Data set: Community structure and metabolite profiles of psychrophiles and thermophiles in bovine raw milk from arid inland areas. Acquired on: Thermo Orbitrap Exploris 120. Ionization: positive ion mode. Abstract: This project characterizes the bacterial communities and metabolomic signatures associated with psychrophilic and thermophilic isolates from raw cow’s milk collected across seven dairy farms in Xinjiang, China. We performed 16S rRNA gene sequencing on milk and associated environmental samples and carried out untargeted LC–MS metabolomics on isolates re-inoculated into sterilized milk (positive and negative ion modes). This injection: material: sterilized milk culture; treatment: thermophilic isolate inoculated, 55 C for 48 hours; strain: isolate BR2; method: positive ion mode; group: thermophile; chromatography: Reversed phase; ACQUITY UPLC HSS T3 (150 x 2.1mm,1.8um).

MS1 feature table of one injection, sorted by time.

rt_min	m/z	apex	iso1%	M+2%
3.51	275.5144	2.8e5	56	-
3.51	405.7784	2.3e5	44	-
3.51	102.0340	1.4e5	-	-
3.51	149.1176	1.3e5	-	-
3.51	286.2021	1.2e5	53	-
3.51	547.1461	6.8e4	-	-
3.52	412.7680	1.0e5	84	-
3.52	374.1457	8.1e4	-	-
3.52	337.2183	7.7e4	56	-
3.52	457.7973	6.5e4	-	-
3.53	245.1866	2.3e5	13	-
3.53	241.9226	8.9e4	-	-
3.53	253.4306	7.8e4	-	-
3.54	315.2048	2.1e5	43	-
3.54	127.0393	1.7e5	-	-
3.54	256.1793	8.2e4	48	-
3.54	272.1513	5.1e4	-	-
3.54	283.1759	4.6e4	-	-
3.54	321.8933	7.5e4	71	-
3.55	336.9032	5.1e5	39	-
3.55	635.3685	4.8e4	-	-
3.55	241.6718	1.1e5	-	-
3.56	272.1864	3.0e5	20	-
3.56	505.3526	7.2e4	45	-
3.56	185.0813	4.9e4	-	-
3.56	305.5340	1.1e5	-	-
3.57	457.2961	1.7e5	-	-
3.57	285.5301	6.3e4	53	-
3.57	314.2183	4.7e4	-	-
3.58	504.3494	3.2e5	67	-
3.58	253.1799	2.4e5	-	-
3.58	352.2472	1.1e5	-	-
3.58	458.0395	5.4e4	-	-
3.59	150.0553	2.2e5	13	-
3.59	227.0337	2.0e5	23	-
3.59	264.4372	1.6e5	-	-
3.59	291.0071	1.3e5	-	-
3.59	403.1724	8.7e4	-	-
3.59	375.1407	8.0e4	-	-
3.59	219.0476	7.6e4	-	-
3.59	882.5706	4.7e5	52	-
3.59	358.1142	2.3e5	21	-
3.59	411.0258	1.3e5	37	-
3.59	357.1064	8.2e4	-	-
3.59	448.0103	6.2e4	-	-
3.60	576.3705	1.1e5	-	-
3.60	409.1846	7.0e4	-	-
3.60	189.1279	7.7e4	-	-
3.60	169.9779	6.5e4	-	-
3.60	277.6823	6.4e4	-	-
3.60	264.6879	5.3e4	-	-
3.60	275.4437	5.1e4	-	-
3.60	322.7144	5.0e4	-	-
3.60	328.1037	4.7e4	-	-
3.61	351.9129	3.7e5	-	-
3.61	271.1968	7.8e4	46	-
3.61	285.1895	7.0e4	-	-
3.61	337.5719	6.1e4	-	-
3.61	456.7944	3.1e5	-	-
3.61	643.4181	5.1e4	-	-
3.62	366.2540	2.0e5	-	-
3.62	527.8670	1.1e5	-	-
3.62	275.5265	6.4e4	55	-
3.62	315.2048	4.4e5	33	-
3.62	274.9424	3.2e5	-	-
3.62	130.0502	1.4e5	-	-
3.62	115.9643	8.8e4	-	-
3.62	344.2288	8.1e4	-	-
3.63	388.2552	1.9e5	-	-
3.63	443.2933	1.1e5	-	-
3.63	222.1494	6.2e4	-	-
3.63	298.8619	1.6e5	67	-
3.63	125.9865	1.4e5	-	-
3.63	447.7890	1.3e5	53	-
3.63	366.5885	7.8e4	-	-
3.64	504.1725	4.2e5	26	-
3.64	365.9195	3.1e5	-	-
3.64	548.3757	3.0e5	-	-
3.64	290.1899	2.7e5	-	-
3.64	526.1549	6.2e4	-	-
3.64	274.6915	4.1e5	-	-
3.64	223.4881	1.3e5	44	-
3.64	436.1460	9.7e4	-	-
3.64	884.5766	8.7e4	-	-
3.64	122.9644	5.2e4	-	-
3.65	288.9399	1.6e5	-	-
3.65	384.5830	1.4e5	84	-
3.65	635.3686	1.1e5	28	40
3.65	544.3510	5.9e4	67	-
3.65	319.5408	1.5e5	58	-
3.65	166.0503	1.3e5	-	-
3.65	576.8724	7.6e4	-	-
3.66	194.0453	2.7e5	11	-
3.66	288.6890	2.4e5	-	-
3.66	212.0559	1.0e5	-	-
3.66	274.1877	6.0e4	-	-
3.66	547.3684	5.0e4	-	-
3.66	396.0908	4.9e4	-	-
3.66	838.5443	4.7e4	63	-
3.66	302.1970	4.6e4	-	-
3.66	548.8773	1.9e5	41	-
3.66	341.1393	9.6e4	-	-
3.66	478.8076	8.2e4	60	-
3.66	469.0551	5.8e4	-	-
3.67	399.2584	1.3e5	-	-
3.67	293.1916	1.1e5	43	-
3.67	700.2826	7.1e4	-	-
3.67	289.4413	4.9e4	-	-
3.67	299.6955	2.7e5	-	-
3.67	371.1969	1.1e5	-	-
3.67	126.9723	1.1e5	-	-
3.67	285.1940	4.7e4	-	-
3.68	245.1866	2.2e5	14	-
3.68	299.9464	1.5e5	20	-
3.68	926.5975	4.6e4	59	-
3.68	215.1259	2.3e5	-	-
3.68	275.1931	1.2e5	-	-
3.68	337.2181	1.1e5	39	-
3.68	365.2479	4.8e4	-	-
3.69	463.8022	3.7e5	68	-
3.69	555.3652	1.3e5	33	-
3.69	598.3838	1.1e5	82	-
3.69	375.2488	7.8e4	-	-
3.69	400.2188	7.0e4	-	-
3.69	289.1906	6.7e4	-	-
3.69	193.1439	5.1e4	-	-
3.69	360.2390	2.6e5	22	-
3.69	207.1385	1.0e5	-	-
3.69	169.0765	5.7e4	-	-
3.69	338.2042	4.9e4	73	-
3.69	245.1366	6.3e4	-	-
3.70	281.9401	4.7e4	-	-
3.70	399.5927	9.8e4	38	-
3.70	561.3655	7.8e4	46	-
3.70	310.7021	5.8e4	-	-
3.71	209.1542	1.4e5	15	-
3.71	223.1546	1.4e5	-	-
3.71	281.6882	1.1e5	-	-
3.71	446.2397	1.0e5	25	-
3.71	191.1436	7.7e4	-	-
3.71	365.2130	6.4e4	-	-
3.71	284.2075	6.3e4	-	-
3.71	267.1810	3.3e5	-	-
3.71	328.2006	2.9e5	42	-
3.71	281.4372	2.6e5	-	-
3.71	112.0182	2.1e5	-	-
3.71	289.1631	1.6e5	-	-
3.71	248.2227	1.2e5	-	-
3.72	491.7973	1.2e5	60	-
3.72	643.4181	1.1e5	35	-
3.72	561.8671	5.0e4	72	-
3.72	322.2128	4.5e5	39	-
3.72	281.1864	3.3e5	-	-
3.72	374.5795	2.6e5	60	-
3.72	584.8835	6.2e4	-	-
3.73	587.1387	8.0e4	31	-
3.73	238.6626	5.2e4	-	-
3.73	330.5551	1.3e5	32	-
3.74	584.3819	1.6e5	-	-
3.74	389.9238	1.3e5	-	-
3.74	197.1178	5.1e4	-	-
3.74	432.2816	2.5e5	23	-
3.75	389.2550	4.7e5	66	-
3.75	130.1593	1.7e5	-	-
3.75	292.9453	8.7e4	-	-
3.76	583.3787	5.1e5	72	-
3.76	284.1865	4.7e5	29	-
3.76	567.3656	4.4e5	33	7
3.76	603.3425	2.2e5	32	34
3.77	303.1996	1.5e5	34	-
3.77	699.4078	1.2e5	43	-
3.77	350.2078	3.4e5	42	-
3.77	390.2584	5.1e4	-	-
3.78	356.2078	1.3e5	52	-
3.78	711.4081	9.8e4	37	-
3.78	372.2210	2.2e5	45	-
3.78	332.2007	1.4e5	54	-
3.78	404.2649	6.6e4	-	-
3.79	743.4344	1.1e5	43	-
3.79	497.7977	6.6e4	88	-
3.79	605.8935	6.6e4	45	-
3.79	416.2292	3.4e5	-	-
3.79	291.1945	6.4e4	-	-
3.80	303.4504	1.2e5	-	-
3.80	605.3918	9.3e4	32	-
3.80	154.0422	8.1e4	-	-
3.81	342.8761	3.5e5	64	-
3.81	513.8105	2.2e5	48	-
3.81	403.9303	8.0e4	-	-
3.81	279.1709	7.4e4	-	-
3.81	317.1971	6.9e4	47	-
3.82	595.1681	1.4e5	31	-
3.82	417.2326	8.0e4	-	-
3.82	480.2245	9.1e4	22	-
3.83	328.4545	9.5e4	-	-
3.83	655.3999	6.5e4	-	-
3.83	328.7054	4.9e4	-	-
3.83	476.3080	2.5e5	25	-
3.83	328.2024	2.2e5	44	-
3.83	437.2693	6.8e4	-	-
